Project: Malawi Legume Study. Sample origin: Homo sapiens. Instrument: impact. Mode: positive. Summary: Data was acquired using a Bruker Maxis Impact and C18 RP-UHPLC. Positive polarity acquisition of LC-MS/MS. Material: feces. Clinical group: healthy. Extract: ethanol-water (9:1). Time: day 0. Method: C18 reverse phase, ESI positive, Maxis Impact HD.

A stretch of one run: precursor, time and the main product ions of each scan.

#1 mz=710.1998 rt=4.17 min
133.090=999;89.062=807;177.117=624;221.144=474;124.084=340;199.130=288;146.097=227;265.172=170;87.045=150;155.102=138;80.056=129;190.126=123;243.157=120;117.093=118;102.071=109;168.112=101;144.082=88;166.095=87;131.072=87;309.196=76;254.151=70;164.108=69;210.120=69;708.668=66;175.099=65;134.092=65;327.210=64;397.249=60

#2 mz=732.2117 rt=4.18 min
133.089=999;177.116=753;89.062=705;221.144=367;146.097=252;265.172=232;199.132=221;243.158=194;155.102=188;124.084=184;87.046=157;102.069=151;168.110=142;80.056=128;117.093=118;730.694=107;166.094=102;212.140=91;188.111=76;175.097=69;190.123=65;144.080=63;353.221=63;210.122=63;232.135=61;131.073=58;287.185=56;219.128=55

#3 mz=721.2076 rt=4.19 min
133.089=999;177.117=806;89.062=799;124.084=356;199.130=303;221.145=293;155.102=265;102.070=219;87.047=217;265.171=216;243.157=187;146.096=176;210.123=134;168.111=130;232.139=122;117.093=111;131.072=96;190.126=77;175.101=76;719.682=75;134.093=72;504.281=71;188.107=70;80.057=65;166.095=62;234.155=54;397.252=52;161.121=51

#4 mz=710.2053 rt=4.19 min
133.089=999;89.061=767;177.118=741;243.159=297;199.130=266;221.144=244;155.104=240;102.071=200;80.057=191;146.099=185;124.084=149;309.198=123;265.171=118;232.136=114;117.092=95;175.100=77;168.110=76;188.108=72;190.130=69;87.046=68;131.074=67;212.141=67;166.098=57;279.825=55;615.966=54;201.120=51;234.145=50;313.175=47

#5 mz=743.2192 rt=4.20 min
133.089=999;89.062=904;177.116=824;221.144=418;155.103=344;199.131=254;168.110=236;146.097=224;243.158=221;87.046=217;102.070=207;124.084=191;265.171=171;190.124=113;117.093=112;178.121=110;80.056=94;166.094=92;212.137=91;131.074=91;309.196=83;175.098=81;164.106=80;741.702=69;161.120=68;188.105=68;144.080=68;134.092=66

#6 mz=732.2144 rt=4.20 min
133.089=999;89.061=629;177.116=549;221.144=255;124.084=253;87.046=224;155.103=206;199.131=202;80.057=194;102.069=185;168.109=183;243.158=166;117.094=119;146.096=111;175.098=103;265.173=82;190.124=72;144.077=64;166.093=61;210.121=60;134.089=59;232.131=56;287.186=48;131.074=47;111.077=46;441.283=42;107.070=42;161.121=41

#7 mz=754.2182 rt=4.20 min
133.089=999;89.061=918;177.116=719;221.144=505;243.159=271;155.103=252;199.129=251;102.070=245;265.171=225;124.083=209;117.094=170;87.046=166;146.097=151;131.073=148;144.079=129;309.200=114;190.126=111;752.703=102;175.100=95;166.093=91;80.055=84;232.138=80;134.092=79;188.109=75;113.062=75;212.136=69;254.149=68;752.459=66

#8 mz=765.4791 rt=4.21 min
133.088=999;89.061=765;177.116=616;221.143=291;199.129=225;124.083=222;102.069=213;265.170=200;243.158=198;155.102=167;117.094=146;80.055=140;763.963=134;87.046=130;146.096=126;168.109=115;131.072=92;190.123=91;763.707=88;175.098=88;188.108=74;212.136=72;134.093=67;287.182=64;232.133=62;166.094=61;90.065=60;161.121=58

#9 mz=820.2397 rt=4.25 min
133.084=999;177.110=780;89.059=763;221.136=464;243.150=256;199.124=245;265.162=225;155.097=189;87.043=176;168.107=163;117.090=153;131.069=148;124.079=143;146.092=142;190.119=128;102.066=122;818.721=116;80.054=107;309.190=99;287.174=96;175.094=95;219.121=84;212.132=78;113.058=74;134.088=72;166.089=66;397.240=64;161.116=60

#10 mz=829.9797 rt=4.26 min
133.085=999;89.059=722;177.111=549;221.136=344;124.080=231;265.163=187;243.150=170;199.125=159;829.976=159;117.089=142;87.043=127;102.067=127;155.098=127;168.105=127;146.092=116;80.053=84;131.070=76;309.192=75;144.076=74;353.217=66;166.090=66;287.174=65;134.089=57;617.368=57;251.078=52;175.095=50;232.131=48;212.132=45

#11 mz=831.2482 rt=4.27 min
133.084=999;89.059=712;177.110=607;221.136=373;199.124=298;243.150=204;155.098=201;87.043=199;146.093=195;265.163=187;124.080=143;168.106=142;102.067=133;117.089=127;131.069=120;190.118=114;80.054=98;309.189=95;175.093=92;829.732=88;254.142=68;212.132=63;134.088=62;287.175=59;113.059=55;828.989=54;828.739=54;219.120=52

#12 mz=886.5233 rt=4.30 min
133.084=999;89.059=842;177.110=699;221.136=372;87.043=287;885.007=242;102.066=170;265.161=166;124.079=136;243.151=136;117.089=135;146.092=125;884.757=119;199.122=113;168.106=104;155.097=94;178.112=90;190.120=88;166.089=86;80.054=82;883.759=82;353.209=80;134.089=79;309.189=77;175.096=74;113.059=73;883.484=59;277.091=59

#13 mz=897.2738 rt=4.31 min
133.083=999;177.109=704;89.057=591;221.135=408;265.161=279;199.121=225;243.146=208;895.754=197;146.091=186;87.042=165;124.078=158;117.087=151;309.186=121;155.097=119;168.104=116;102.066=107;190.116=101;287.170=92;178.112=89;894.760=82;895.014=79;234.143=78;131.066=78;188.100=76;175.093=74;397.233=72;283.170=69;134.086=69

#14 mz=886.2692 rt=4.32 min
133.083=999;89.058=508;177.108=445;221.134=367;309.186=190;265.159=165;243.145=158;124.078=157;199.122=151;146.091=146;87.042=139;102.065=110;155.095=109;884.755=105;168.101=104;117.090=100;212.133=93;883.753=77;80.053=75;190.118=72;254.137=69;166.086=64;287.171=61;188.098=60;441.263=59;884.269=56;353.216=54;256.157=51

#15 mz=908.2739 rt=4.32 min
133.083=999;89.058=719;177.108=388;221.133=209;87.042=192;124.079=191;265.157=149;199.121=133;102.065=132;243.149=130;906.762=128;146.090=126;168.102=114;117.089=99;905.776=84;309.184=82;144.073=81;166.086=77;134.087=76;905.526=73;287.170=64;80.052=62;906.494=62;190.118=58;906.036=57;906.273=55;199.087=55;178.115=53

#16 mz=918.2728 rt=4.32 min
133.083=999;89.057=770;177.109=465;918.274=381;221.134=260;124.078=217;87.042=165;166.089=147;265.161=128;146.091=126;199.122=123;243.146=115;117.088=107;175.092=99;155.097=95;353.207=93;916.536=93;102.065=92;144.075=87;131.066=78;90.062=75;207.051=74;80.053=62;916.048=62;168.102=61;164.097=59;309.187=59;134.085=57

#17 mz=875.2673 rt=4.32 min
133.083=999;89.058=673;177.108=545;221.133=317;243.146=300;265.161=238;124.079=186;80.053=164;117.088=150;87.043=148;131.068=145;199.119=141;309.188=141;175.093=139;155.096=119;212.132=115;146.092=113;102.066=109;234.138=86;397.240=86;134.087=81;873.003=78;873.750=78;232.126=71;872.245=68;485.283=66;872.486=62;331.198=61

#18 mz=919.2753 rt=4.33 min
133.082=999;89.056=788;177.106=730;221.132=533;243.145=302;265.157=274;117.088=258;87.042=252;155.095=208;199.119=198;124.076=187;917.021=162;146.088=132;917.279=124;917.747=124;168.101=111;287.169=111;309.184=111;916.769=111;353.208=104;916.521=94;917.508=92;161.111=91;175.094=89;190.116=85;134.084=76;102.066=75;80.052=74

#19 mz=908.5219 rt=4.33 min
133.081=999;89.057=817;177.106=448;243.146=271;221.132=262;124.077=247;117.086=227;265.157=222;102.065=207;87.040=194;199.118=173;906.758=165;131.066=142;907.003=133;146.088=128;80.053=111;287.168=107;188.100=98;309.178=83;155.093=82;905.780=77;906.014=77;168.103=76;178.110=75;353.209=72;327.191=70;906.273=66;190.117=62

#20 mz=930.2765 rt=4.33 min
133.081=999;177.106=775;89.057=732;221.130=461;265.156=349;124.077=332;243.145=285;87.040=254;117.086=234;287.168=205;928.278=200;928.765=196;309.180=165;166.086=140;155.096=123;927.506=118;199.118=114;131.064=110;927.766=105;441.253=89;353.204=88;529.307=87;928.017=87;146.087=84;928.518=82;178.111=82;190.115=82;161.111=81

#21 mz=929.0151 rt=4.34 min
133.082=999;177.106=754;89.057=749;221.133=438;265.156=275;929.019=230;243.142=177;199.119=174;102.064=168;117.086=150;87.042=148;212.132=147;309.183=146;124.077=140;144.072=127;80.053=116;175.090=113;155.093=109;131.066=98;115.072=89;113.055=89;166.087=82;234.140=82;287.166=74;190.113=72;168.103=70;219.116=68;397.230=68

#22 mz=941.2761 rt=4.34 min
133.080=999;89.056=753;177.104=689;221.128=425;939.759=294;265.153=281;87.040=216;124.075=207;243.141=203;939.028=172;146.088=169;199.118=159;168.100=156;938.769=127;117.086=116;155.092=113;939.274=113;80.051=107;309.178=96;188.096=96;102.064=94;144.070=90;175.087=89;938.509=83;287.164=79;131.064=76;397.228=73;232.120=71

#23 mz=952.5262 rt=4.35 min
133.081=999;89.055=859;177.105=457;951.025=322;87.040=256;221.128=201;131.059=190;265.155=189;199.115=161;950.754=160;124.075=128;309.181=124;232.116=122;210.107=118;243.140=115;949.786=115;190.111=112;950.504=110;102.063=106;146.086=105;80.052=104;144.070=103;188.094=99;117.087=93;950.034=92;113.055=91;166.082=88;161.111=83

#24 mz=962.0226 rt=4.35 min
133.080=999;89.056=944;177.105=470;962.016=331;221.129=329;243.139=203;87.040=200;124.074=172;131.066=137;199.117=137;117.086=101;265.147=99;144.071=94;80.051=91;146.086=85;168.095=85;188.098=80;210.101=80;287.136=78;957.758=75;102.065=74;287.168=68;428.251=68;353.205=66;223.146=64;960.061=61;190.111=58;161.108=57

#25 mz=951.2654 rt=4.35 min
133.079=999;89.055=669;177.105=456;221.128=392;124.075=195;117.085=171;951.260=154;87.040=144;102.064=139;199.115=134;309.177=116;243.144=115;265.150=110;146.087=100;168.099=85;949.530=85;131.061=83;949.758=83;190.113=78;949.497=76;155.093=73;210.105=68;353.208=64;199.081=62;144.070=58;947.268=56;287.168=55;80.051=53

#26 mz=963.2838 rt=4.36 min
133.079=999;89.055=845;177.102=601;221.127=282;265.150=267;87.040=212;960.776=188;961.767=186;146.087=167;199.117=154;961.275=153;155.092=150;124.075=140;243.141=132;212.122=130;309.169=128;102.062=127;117.085=119;485.270=107;960.537=105;161.108=102;190.112=102;961.512=97;166.081=91;961.027=91;353.197=85;283.159=78;960.259=75

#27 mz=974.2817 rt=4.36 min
133.078=999;89.055=890;177.103=707;974.270=436;972.763=256;265.156=233;124.073=224;221.124=222;243.140=202;87.039=154;117.087=149;134.081=146;161.108=135;102.060=129;113.055=127;972.036=127;80.051=124;146.090=121;309.179=108;419.205=105;190.109=103;971.764=103;166.080=102;188.093=88;234.136=86;972.530=85;131.063=83;155.093=83

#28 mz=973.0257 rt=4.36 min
133.078=999;177.102=667;89.054=469;221.126=290;124.074=253;87.038=249;973.023=245;199.113=138;102.058=136;265.154=128;190.110=125;146.086=124;309.175=116;117.082=106;287.168=105;397.221=101;971.263=86;80.051=85;705.399=85;159.094=83;166.085=82;560.315=82;298.149=77;353.188=77;463.252=76;115.068=75;243.137=73;131.061=72

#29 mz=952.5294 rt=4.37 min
133.078=999;89.055=655;177.102=478;265.152=292;221.127=231;87.039=216;113.054=199;309.175=187;155.090=177;146.086=171;243.137=165;102.061=136;287.171=130;166.083=127;175.090=124;188.093=123;950.997=120;124.074=115;168.096=112;199.114=112;219.110=112;949.759=108;950.737=106;397.220=100;117.086=97;161.111=89;950.934=89;251.071=85

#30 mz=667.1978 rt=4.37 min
133.079=999;89.055=784;177.103=764;124.074=385;221.127=357;146.087=338;155.091=264;199.116=229;102.062=227;87.039=205;168.098=198;166.082=147;265.151=144;80.051=139;188.094=136;243.139=133;210.106=126;190.110=122;144.070=119;117.084=102;232.118=95;131.064=80;175.087=72;134.083=67;254.130=61;212.122=55;178.108=50;219.110=49
